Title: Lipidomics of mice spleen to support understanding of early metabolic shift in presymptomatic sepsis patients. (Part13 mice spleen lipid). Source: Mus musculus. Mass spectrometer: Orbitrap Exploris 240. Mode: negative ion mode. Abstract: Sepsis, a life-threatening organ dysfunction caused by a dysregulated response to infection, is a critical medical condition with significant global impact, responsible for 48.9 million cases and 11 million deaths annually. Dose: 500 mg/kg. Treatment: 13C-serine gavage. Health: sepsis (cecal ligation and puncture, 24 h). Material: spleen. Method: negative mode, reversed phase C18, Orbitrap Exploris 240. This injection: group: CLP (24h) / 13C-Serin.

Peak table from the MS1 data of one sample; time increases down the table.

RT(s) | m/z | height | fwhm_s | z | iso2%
873 | 341.049 | 1.2e5 | 8 | - | -
873 | 1367.171 | 1.6e5 | 6 | - | -
873 | 707.612 | 1.3e5 | 3 | 1 | -
873 | 1444.077 | 1.3e5 | 5 | 1 | 71
874 | 684.607 | 3.8e5 | 4 | 1 | 48
874 | 1312.201 | 3.4e5 | 20 | 1 | 50
874 | 711.625 | 2.6e5 | 4 | 1 | 26
874 | 762.622 | 1.5e5 | 3 | 1 | -
875 | 203.081 | 1.1e5 | 4 | - | -
875 | 1234.257 | 6.4e5 | 4 | 1 | 64
875 | 1331.306 | 5.2e5 | 4 | 1 | -
875 | 1233.257 | 4.6e5 | 5 | - | -
875 | 1330.172 | 2.0e5 | 4 | 1 | -
875 | 668.620 | 1.6e5 | 4 | 1 | 38
875 | 1117.212 | 1.1e5 | 7 | - | -
876 | 1340.191 | 4.9e5 | 5 | 1 | -
876 | 1332.171 | 3.7e5 | 5 | 1 | 75
876 | 1350.233 | 3.2e5 | 4 | 1 | -
876 | 1026.162 | 1.6e5 | 11 | 1 | -
876 | 1383.297 | 1.0e5 | 5 | 1 | 58
877 | 1225.226 | 2.5e5 | 6 | 1 | 55
877 | 748.402 | 1.9e5 | 4 | 1 | -
877 | 1025.162 | 1.5e5 | 11 | - | -
877 | 1301.245 | 2.7e5 | 6 | 1 | -
877 | 1223.227 | 1.7e5 | 6 | 1 | -
877 | 205.840 | 1.5e5 | 10 | - | -
879 | 697.610 | 1.6e5 | 3 | 1 | -
879 | 670.591 | 2.6e5 | 4 | 1 | 54
881 | 225.025 | 7.9e5 | 3 | - | -
881 | 297.047 | 7.1e5 | 4 | 1 | 15
881 | 1397.237 | 6.1e5 | 11 | 1 | -
881 | 1401.234 | 5.7e5 | 11 | - | -
881 | 1293.225 | 5.5e5 | 4 | 1 | -
881 | 240.058 | 4.0e5 | 3 | 1 | -
881 | 1173.289 | 3.1e5 | 3 | 1 | -
881 | 241.056 | 2.7e5 | 4 | - | -
881 | 203.087 | 2.4e5 | 4 | - | -
881 | 1495.360 | 2.1e5 | 3 | 1 | 101
881 | 387.098 | 2.1e5 | 3 | - | -
881 | 582.880 | 1.9e5 | 5 | - | -
881 | 1482.344 | 1.7e5 | 5 | 1 | -
881 | 1247.306 | 1.2e5 | 3 | 1 | 102
881 | 952.233 | 1.2e5 | 4 | 1 | -
881 | 877.216 | 1.2e5 | 3 | 1 | 68
881 | 203.074 | 1.2e5 | 3 | - | -
881 | 436.877 | 1.1e5 | 28 | - | -
881 | 712.646 | 1.0e5 | 5 | - | -
881 | 951.235 | 1.0e5 | 5 | - | -
881 | 1217.134 | 7.2e5 | 4 | 1 | -
881 | 1403.233 | 1.7e5 | 15 | 1 | -
881 | 368.889 | 1.4e5 | 93 | - | -
881 | 890.685 | 1.4e5 | 5 | 1 | -
881 | 1236.148 | 1.3e5 | 4 | 1 | 60
882 | 743.139 | 4.3e5 | 7 | - | -
882 | 1312.191 | 2.0e5 | 3 | - | -
883 | 745.137 | 2.3e5 | 7 | 1 | 23
884 | 1375.247 | 1.4e5 | 5 | 1 | 58
885 | 744.139 | 2.8e5 | 7 | - | -
885 | 1298.172 | 1.8e5 | 3 | 1 | 59
885 | 1452.262 | 1.4e5 | 8 | 1 | 85
885 | 1437.209 | 1.3e5 | 22 | 1 | -
885 | 1306.204 | 1.2e5 | 3 | - | -
885 | 1287.282 | 9.7e4 | 3 | 1 | -
885 | 1253.216 | 2.0e5 | 8 | 1 | 22
885 | 261.892 | 1.5e5 | 8 | - | -
885 | 1342.264 | 1.4e5 | 9 | - | -
885 | 1366.206 | 1.3e5 | 13 | - | -
885 | 229.920 | 1.1e5 | 8 | - | -
885 | 239.949 | 1.1e5 | 9 | - | -
886 | 713.574 | 4.8e5 | 4 | 1 | -
886 | 1402.235 | 3.2e5 | 11 | - | -
886 | 299.002 | 1.5e5 | 9 | - | -
886 | 785.536 | 1.2e5 | 4 | 1 | -
886 | 215.868 | 1.1e5 | 9 | - | -
887 | 1400.235 | 7.3e5 | 11 | - | -
887 | 784.403 | 3.1e5 | 4 | 1 | 93
887 | 1457.203 | 2.1e5 | 20 | 1 | -
887 | 1237.255 | 2.1e5 | 5 | - | -
887 | 794.432 | 2.1e5 | 4 | 1 | 68
887 | 219.845 | 2.0e5 | 8 | - | -
887 | 781.561 | 1.4e5 | 4 | 1 | -
887 | 502.138 | 1.3e5 | 7 | 1 | 55
887 | 221.842 | 1.3e5 | 9 | - | -
887 | 205.840 | 1.2e5 | 9 | - | -
887 | 712.578 | 1.2e5 | 4 | - | -
887 | 1278.101 | 1.8e5 | 10 | 1 | 77
887 | 210.950 | 1.3e5 | 10 | - | -
887 | 263.889 | 1.2e5 | 7 | - | -
888 | 1174.290 | 1.8e5 | 3 | 1 | 70
888 | 207.837 | 1.3e5 | 8 | - | -
888 | 1173.290 | 1.2e5 | 5 | - | -
889 | 1301.244 | 3.3e5 | 6 | 1 | -
889 | 1225.227 | 2.8e5 | 6 | 1 | 56
889 | 1223.226 | 1.8e5 | 6 | - | -
890 | 1097.201 | 3.8e5 | 7 | - | -
890 | 1224.228 | 2.3e5 | 5 | - | -
890 | 1416.222 | 7.7e5 | 3 | 1 | 74
890 | 1098.202 | 4.2e5 | 7 | 1 | 61
890 | 1414.223 | 4.1e5 | 3 | 1 | -
890 | 1405.326 | 3.7e5 | 3 | 1 | -
890 | 1312.210 | 2.3e5 | 11 | - | -
890 | 1406.193 | 2.3e5 | 3 | 1 | 96
890 | 1424.249 | 2.1e5 | 3 | 1 | -
890 | 1085.128 | 1.8e5 | 12 | - | -
890 | 678.640 | 9.8e4 | 3 | - | -
890 | 803.106 | 9.7e4 | 7 | 1 | 57
892 | 1370.150 | 1.7e5 | 5 | 1 | -
892 | 1367.141 | 1.2e5 | 8 | - | -
892 | 1088.127 | 1.1e5 | 7 | 1 | 39
892 | 1254.225 | 9.9e4 | 8 | - | -
893 | 313.078 | 7.9e5 | 4 | 1 | 18
893 | 224.027 | 5.7e5 | 3 | 1 | -
893 | 297.047 | 5.2e5 | 3 | - | -
893 | 1252.217 | 4.7e5 | 33 | - | -
893 | 225.025 | 4.1e5 | 3 | - | -
893 | 1439.194 | 1.6e5 | 21 | 1 | -
893 | 240.059 | 1.6e5 | 3 | - | -
893 | 241.057 | 1.1e5 | 3 | - | -
893 | 298.047 | 1.0e5 | 3 | - | -
893 | 1490.287 | 9.6e4 | 5 | - | -
894 | 1338.269 | 5.8e5 | 15 | 1 | 90
894 | 1337.268 | 4.2e5 | 17 | - | -
894 | 711.626 | 4.9e5 | 4 | 1 | 19
894 | 762.622 | 2.0e5 | 4 | 1 | 18
895 | 707.613 | 1.0e5 | 4 | 1 | -
897 | 219.845 | 1.8e5 | 9 | - | -
897 | 1174.290 | 1.3e5 | 7 | 1 | -
898 | 1303.244 | 2.1e5 | 5 | 1 | 47
898 | 205.840 | 1.3e5 | 9 | - | -
898 | 1241.278 | 1.2e5 | 5 | 1 | 101
898 | 1173.290 | 1.1e5 | 7 | - | -
898 | 263.889 | 1.0e5 | 9 | - | -
898 | 502.138 | 9.9e4 | 9 | 1 | 73
898 | 1098.202 | 2.5e5 | 4 | 1 | 62
898 | 1097.201 | 2.2e5 | 4 | - | -
898 | 221.842 | 1.2e5 | 9 | - | -
898 | 461.116 | 1.2e5 | 5 | 1 | 28
898 | 1252.242 | 1.0e5 | 3 | 1 | -
899 | 1373.180 | 9.8e4 | 3 | 1 | -
900 | 1372.196 | 1.4e5 | 3 | - | -
900 | 207.837 | 1.3e5 | 9 | - | -
900 | 261.892 | 1.4e5 | 8 | - | -
900 | 341.049 | 9.8e4 | 10 | - | -
904 | 743.139 | 3.1e5 | 8 | 1 | 47
904 | 696.651 | 2.2e5 | 4 | 1 | 32
904 | 239.060 | 7.1e5 | 4 | - | -
904 | 313.079 | 5.2e5 | 4 | 1 | 12
904 | 224.027 | 3.5e5 | 3 | - | -
904 | 297.047 | 3.2e5 | 3 | - | -
904 | 225.025 | 2.8e5 | 4 | - | -
904 | 1278.302 | 1.4e5 | 11 | 1 | 75
904 | 1277.301 | 1.1e5 | 13 | - | -
904 | 776.434 | 1.1e5 | 3 | 1 | -
905 | 1489.286 | 1.1e5 | 15 | - | -
908 | 1395.933 | 1.1e5 | 5 | 1 | 38
909 | 1493.947 | 1.0e5 | 5 | 1 | -
910 | 1421.949 | 5.4e5 | 4 | 1 | 43
910 | 1471.961 | 3.8e5 | 7 | 1 | -
911 | 1443.931 | 1.7e5 | 4 | 1 | -
911 | 207.837 | 1.4e5 | 8 | - | -
911 | 205.840 | 1.4e5 | 8 | - | -
911 | 215.868 | 1.1e5 | 8 | - | -
911 | 493.242 | 1.2e5 | 9 | 1 | -
912 | 219.845 | 2.2e5 | 9 | - | -
912 | 261.892 | 1.9e5 | 8 | - | -
912 | 502.138 | 1.5e5 | 7 | 1 | 70
912 | 263.889 | 1.3e5 | 8 | - | -
912 | 492.109 | 1.0e5 | 7 | 1 | 82
913 | 221.842 | 1.6e5 | 9 | - | -
913 | 299.002 | 1.3e5 | 9 | - | -
913 | 1469.946 | 5.0e5 | 4 | 1 | -
915 | 313.078 | 3.2e5 | 5 | 1 | -
915 | 224.027 | 2.2e5 | 4 | - | -
915 | 225.025 | 1.9e5 | 4 | - | -
915 | 297.047 | 1.8e5 | 4 | 1 | -
916 | 1025.161 | 1.0e5 | 5 | 1 | -
917 | 1473.980 | 4.3e5 | 5 | 1 | 48
924 | 1423.965 | 3.9e5 | 5 | 1 | 43
924 | 1445.947 | 1.0e5 | 6 | 1 | -
925 | 297.047 | 1.4e5 | 4 | 1 | 16
925 | 224.027 | 1.4e5 | 4 | - | -
925 | 225.025 | 1.1e5 | 4 | - | -
927 | 1471.962 | 4.3e5 | 5 | 1 | -
929 | 1475.995 | 5.0e5 | 5 | 1 | 44
931 | 205.840 | 1.2e5 | 8 | - | -
935 | 223.028 | 5.8e5 | 4 | - | -
939 | 1425.980 | 2.0e5 | 7 | 1 | 42
939 | 1451.996 | 7.7e5 | 5 | 1 | 45
939 | 1473.977 | 2.6e5 | 5 | 1 | -
941 | 221.842 | 1.3e5 | 33 | - | -
941 | 1478.011 | 3.7e5 | 5 | 1 | 44
952 | 1427.996 | 1.5e5 | 5 | 1 | 45
953 | 1454.011 | 2.1e5 | 5 | 1 | 44
955 | 1480.025 | 1.1e5 | 5 | 1 | 51
991 | 1053.884 | 2.1e5 | 4 | 1 | 32
1011 | 919.708 | 1.1e5 | 11 | - | -
1011 | 491.359 | 1.7e5 | 11 | 1 | -
1012 | 229.921 | 9.7e4 | 325 | - | -
1013 | 377.273 | 1.4e5 | 251 | - | -
1013 | 207.837 | 1.3e5 | 121 | - | -
1130 | 504.135 | 1.0e5 | 275 | - | -
1132 | 263.889 | 1.4e5 | 250 | - | -
1137 | 502.138 | 1.5e5 | 293 | - | -
1138 | 261.892 | 1.9e5 | 298 | - | -
1171 | 394.891 | 1.0e5 | 3 | - | -
1173 | 379.156 | 1.1e5 | 256 | - | -
1190 | 393.171 | 1.1e5 | 238 | - | -
1191 | 323.909 | 1.3e5 | 192 | - | -
1196 | 265.951 | 2.0e5 | 186 | - | -
1212 | 240.929 | 1.1e5 | 153 | - | -
1230 | 299.919 | 1.2e5 | 165 | - | -
1238 | 296.890 | 1.2e5 | 224 | - | -
1239 | 537.901 | 1.5e5 | 113 | - | -
1240 | 568.840 | 1.0e5 | 106 | - | -
1242 | 333.938 | 2.4e5 | 153 | - | -
1243 | 212.911 | 1.1e5 | 70 | - | -
1244 | 595.859 | 1.1e5 | 107 | - | -
1247 | 401.925 | 1.7e5 | 156 | - | -
1250 | 469.913 | 1.5e5 | 119 | - | -
1256 | 367.906 | 2.6e5 | 142 | 1 | -
1256 | 231.932 | 2.2e5 | 243 | - | -
1257 | 435.894 | 1.5e5 | 101 | - | -
1257 | 444.891 | 1.0e5 | 28 | - | -
1258 | 238.932 | 3.4e5 | 203 | - | -
1258 | 673.874 | 9.8e4 | 61 | - | -
1259 | 306.919 | 4.1e5 | 192 | 1 | 31
1259 | 578.869 | 3.3e5 | 53 | - | -
1259 | 510.881 | 3.2e5 | 74 | - | -
1259 | 374.906 | 2.4e5 | 147 | - | -
1259 | 503.881 | 1.3e5 | 57 | - | -
1259 | 605.888 | 1.3e5 | 67 | - | -
1259 | 376.903 | 1.0e5 | 47 | - | -
1259 | 442.894 | 3.1e5 | 80 | 1 | -
1259 | 646.856 | 2.9e5 | 10 | - | -
1259 | 782.829 | 1.9e5 | 6 | - | -
1259 | 215.868 | 1.6e5 | 37 | - | -
1259 | 512.878 | 1.0e5 | 12 | - | -
1259 | 624.861 | 1.0e5 | 8 | - | -
1260 | 371.901 | 4.0e5 | 8 | - | -
1260 | 847.811 | 1.6e5 | 5 | - | -
1260 | 798.809 | 1.6e5 | 7 | - | -
1260 | 779.825 | 1.6e5 | 4 | - | -
1260 | 850.817 | 1.5e5 | 6 | - | -
1260 | 352.912 | 1.2e5 | 7 | - | -
1260 | 983.784 | 1.2e5 | 3 | - | -
1260 | 379.931 | 1.2e5 | 5 | - | -
1260 | 556.874 | 1.2e5 | 5 | - | -
1261 | 235.926 | 7.9e5 | 9 | - | -
1261 | 792.859 | 4.9e5 | 5 | 1 | -
1261 | 439.888 | 3.8e5 | 7 | - | -
1261 | 860.847 | 3.7e5 | 5 | - | -
1261 | 498.915 | 3.0e5 | 7 | 1 | 25
1261 | 507.876 | 2.6e5 | 5 | - | -
1261 | 343.995 | 2.5e5 | 12 | - | -
1261 | 643.850 | 2.5e5 | 5 | - | -
1261 | 714.843 | 2.4e5 | 7 | - | -
1261 | 944.809 | 2.1e5 | 5 | 1 | -
1261 | 711.838 | 2.0e5 | 5 | - | -
1261 | 575.863 | 1.9e5 | 6 | - | -
1261 | 838.852 | 1.7e5 | 6 | - | -
1261 | 906.841 | 1.6e5 | 4 | - | -
1261 | 918.805 | 1.5e5 | 6 | - | -
1261 | 284.925 | 1.1e5 | 8 | - | -
1261 | 1058.790 | 1.0e5 | 6 | - | -
1261 | 544.909 | 1.0e5 | 5 | - | -
1261 | 1080.784 | 1.0e5 | 5 | - | -
1261 | 727.812 | 9.9e4 | 7 | - | -
1261 | 724.872 | 6.6e5 | 5 | 1 | -
1261 | 604.871 | 5.3e5 | 6 | - | -
1261 | 672.858 | 4.9e5 | 5 | - | -
1261 | 566.903 | 4.6e5 | 5 | 1 | 19
1261 | 536.884 | 4.2e5 | 6 | - | -
1261 | 740.846 | 4.0e5 | 5 | - | -
1261 | 808.834 | 3.9e5 | 5 | 1 | 15
1261 | 203.087 | 3.6e5 | 7 | - | -
1261 | 468.896 | 3.0e5 | 6 | - | -
1261 | 854.828 | 2.9e5 | 6 | 1 | -
1261 | 702.877 | 2.7e5 | 7 | - | -
1261 | 928.835 | 2.6e5 | 4 | - | -
1261 | 876.821 | 2.6e5 | 5 | 1 | -
1261 | 203.074 | 1.5e5 | 7 | - | -
1261 | 1012.797 | 1.5e5 | 4 | - | -
1261 | 996.823 | 1.5e5 | 5 | - | -
1261 | 866.796 | 1.5e5 | 5 | - | -
1261 | 332.922 | 1.4e5 | 5 | - | -
1261 | 688.833 | 1.4e5 | 6 | - | -
1261 | 938.791 | 1.3e5 | 5 | 1 | -
1261 | 756.821 | 1.3e5 | 5 | 1 | -
1261 | 825.820 | 1.0e5 | 6 | - | -
1261 | 402.884 | 1.0e5 | 4 | - | -
1261 | 974.827 | 9.9e4 | 6 | - | -
1262 | 634.890 | 4.3e5 | 6 | 1 | -
1262 | 786.842 | 4.0e5 | 5 | 1 | -
1262 | 770.865 | 2.5e5 | 6 | 1 | -
1262 | 922.816 | 2.4e5 | 5 | 1 | -
1262 | 990.805 | 2.0e5 | 5 | 1 | -
1262 | 696.860 | 1.6e5 | 9 | - | -
1262 | 662.833 | 1.5e5 | 8 | - | -
1262 | 848.811 | 1.3e5 | 10 | 1 | -
1262 | 892.795 | 1.2e5 | 5 | 1 | 73
1262 | 764.848 | 1.2e5 | 7 | - | -
1262 | 824.808 | 1.2e5 | 5 | - | -
1262 | 620.846 | 1.2e5 | 5 | - | -
1262 | 915.799 | 1.1e5 | 5 | 1 | -
1262 | 844.802 | 1.1e5 | 6 | - | -
1262 | 832.835 | 1.1e5 | 7 | - | -
1262 | 1002.769 | 1.1e5 | 6 | - | -
1263 | 378.918 | 6.3e5 | 12 | - | -
1263 | 582.880 | 5.4e5 | 8 | 1 | -
1263 | 514.893 | 5.3e5 | 8 | 1 | -
1263 | 650.867 | 4.5e5 | 7 | 1 | -
1263 | 310.931 | 4.5e5 | 17 | - | -
1263 | 718.854 | 4.4e5 | 7 | 1 | -
1263 | 446.905 | 4.0e5 | 9 | - | -
1263 | 430.928 | 3.9e5 | 7 | 1 | 11
1263 | 734.829 | 2.3e5 | 5 | - | -
1263 | 666.841 | 2.0e5 | 7 | - | -
1263 | 870.803 | 2.0e5 | 5 | - | -
1263 | 400.909 | 1.9e5 | 5 | - | -
1263 | 254.917 | 1.8e5 | 9 | - | -
1263 | 530.867 | 1.5e5 | 8 | - | -
1263 | 730.820 | 1.4e5 | 7 | - | -
1263 | 1006.778 | 1.1e5 | 5 | - | -
1263 | 934.782 | 1.1e5 | 7 | - | -
1263 | 598.854 | 1.9e5 | 9 | - | -
1263 | 628.873 | 1.7e5 | 9 | - | -
1263 | 802.817 | 1.7e5 | 6 | - | -
1263 | 322.904 | 1.3e5 | 9 | - | -
1263 | 776.814 | 1.2e5 | 5 | 1 | -
1263 | 900.822 | 1.2e5 | 6 | - | -
1263 | 780.824 | 1.1e5 | 11 | 1 | -
1263 | 526.867 | 1.1e5 | 6 | - | -
1263 | 394.891 | 9.7e4 | 9 | - | -
1264 | 203.082 | 1.3e5 | 8 | - | -
1264 | 458.879 | 1.2e5 | 6 | - | -
1264 | 724.809 | 1.2e5 | 6 | - | -
1264 | 390.892 | 1.1e5 | 9 | - | -
1264 | 928.771 | 9.9e4 | 5 | - | -
1265 | 560.886 | 1.4e5 | 10 | - | -
1265 | 420.841 | 1.7e5 | 13 | - | -
1267 | 424.911 | 1.3e5 | 21 | - | -
1267 | 656.825 | 1.1e5 | 6 | - | -
1267 | 576.863 | 1.9e5 | 19 | - | -
1267 | 644.850 | 1.6e5 | 16 | - | -
1268 | 712.837 | 1.4e5 | 12 | 1 | -
1269 | 492.898 | 1.2e5 | 15 | - | -
1269 | 249.978 | 6.8e5 | 7 | - | -
1269 | 352.853 | 2.0e5 | 5 | - | -
1269 | 205.988 | 1.8e5 | 3 | - | -
1269 | 410.812 | 1.2e5 | 5 | - | -
1271 | 272.959 | 1.4e5 | 23 | - | -
1271 | 356.923 | 9.9e4 | 24 | - | -
1271 | 239.949 | 5.8e5 | 7 | - | -
1271 | 241.946 | 1.9e5 | 7 | - | -
1271 | 252.927 | 1.3e5 | 15 | - | -
1275 | 508.876 | 2.3e5 | 19 | - | -
1276 | 706.821 | 9.7e4 | 21 | - | -
1277 | 622.857 | 1.0e5 | 15 | - | -
1278 | 554.869 | 1.1e5 | 19 | 1 | -
1284 | 205.988 | 4.3e5 | 3 | - | -
1284 | 352.853 | 4.0e5 | 4 | - | -
1284 | 227.894 | 3.6e5 | 3 | - | -
1284 | 241.946 | 3.3e5 | 3 | - | -
1284 | 304.870 | 1.1e5 | 2 | - | -
1284 | 204.980 | 9.9e4 | 6 | - | -
1289 | 239.949 | 6.0e5 | 3 | - | -
1289 | 352.853 | 3.1e5 | 3 | - | -
1289 | 205.988 | 2.7e5 | 3 | - | -
1289 | 227.894 | 2.4e5 | 3 | - | -
1289 | 241.946 | 1.8e5 | 3 | - | -
1292 | 352.853 | 1.6e5 | 4 | - | -
1292 | 420.841 | 9.8e4 | 3 | - | -
